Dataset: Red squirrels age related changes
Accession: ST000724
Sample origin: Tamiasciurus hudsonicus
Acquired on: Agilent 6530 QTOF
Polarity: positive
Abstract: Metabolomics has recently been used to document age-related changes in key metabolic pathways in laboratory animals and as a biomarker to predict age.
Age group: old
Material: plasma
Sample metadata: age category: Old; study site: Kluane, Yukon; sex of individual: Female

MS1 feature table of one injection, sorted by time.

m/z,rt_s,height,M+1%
399.212,220,3.7e3,32
161.085,220,6.3e3,-
243.055,220,4.7e3,-
170.056,220,4.6e3,-
133.080,220,4.1e3,-
131.065,220,3.3e3,-
147.063,221,1.2e4,-
197.127,221,5.0e3,-
431.169,221,3.3e3,-
159.091,221,1.6e4,-
146.061,221,1.4e4,-
413.178,221,1.2e4,32
130.064,221,6.8e3,-
196.098,221,6.2e3,-
144.079,221,5.9e3,-
143.071,221,5.4e3,-
132.085,222,9.3e3,-
402.141,222,8.0e3,26
226.107,222,3.3e3,-
118.081,223,4.4e3,-
392.130,223,3.6e3,-
382.177,224,8.6e3,26
384.118,225,9.8e3,20
304.176,230,4.4e3,-
139.073,231,1.5e4,11
380.129,231,4.4e3,-
213.102,231,3.8e3,-
197.128,232,1.1e4,14
454.133,234,6.0e3,22
59.050,234,3.8e3,-
432.151,235,1.3e4,22
153.054,235,4.0e3,-
389.131,235,9.3e3,21
205.048,235,3.9e3,-
188.127,236,1.8e4,13
348.140,236,4.1e3,-
118.086,238,6.0e3,-
258.102,238,3.8e3,24
272.136,241,3.5e3,-
158.081,242,1.2e4,12
180.063,242,1.1e4,-
83.050,242,5.8e3,9
409.155,242,3.6e3,36
306.051,245,3.8e3,36
159.027,246,4.5e3,-
304.104,246,1.4e4,15
163.016,246,1.2e4,16
183.529,246,7.4e3,15
343.063,247,3.8e3,-
288.170,249,4.0e3,-
214.051,251,6.5e3,-
181.083,251,9.6e3,18
192.069,251,5.5e3,-
183.097,254,3.6e3,-
236.128,256,9.4e3,21
246.169,259,3.5e3,-
227.090,260,4.9e3,-
327.227,260,4.6e3,-
224.097,260,5.1e3,-
246.078,260,3.9e3,-
293.065,261,6.1e3,-
160.097,263,4.1e3,-
216.158,263,3.6e3,18
244.069,264,4.5e3,-
189.020,264,5.0e3,-
196.097,264,4.8e3,-
265.191,265,1.0e4,22
261.144,265,5.5e3,-
187.108,265,4.6e3,-
211.059,266,6.7e3,-
182.079,266,4.6e3,-
157.084,268,8.9e3,12
146.061,269,8.3e3,-
210.046,269,3.8e3,-
225.104,271,8.5e3,20
185.114,272,6.0e3,14
245.046,274,1.3e4,-
223.066,274,6.6e3,-
259.202,277,7.3e3,-
183.063,278,4.8e3,-
279.687,279,7.1e3,46
227.091,281,5.4e3,-
248.118,281,6.8e3,-
151.073,281,4.8e3,16
437.150,282,4.9e3,29
341.243,282,3.3e3,-
155.070,283,5.8e3,15
414.104,283,4.5e3,20
169.047,285,1.1e4,11
129.055,285,5.8e3,-
169.079,285,5.2e3,-
282.180,286,8.5e3,22
206.043,286,8.2e3,-
199.094,286,4.1e3,-
166.050,287,1.5e4,-
282.182,287,8.1e3,-
132.021,287,5.7e3,-
184.061,287,5.7e3,-
145.085,288,4.7e3,-
406.164,288,3.3e3,26
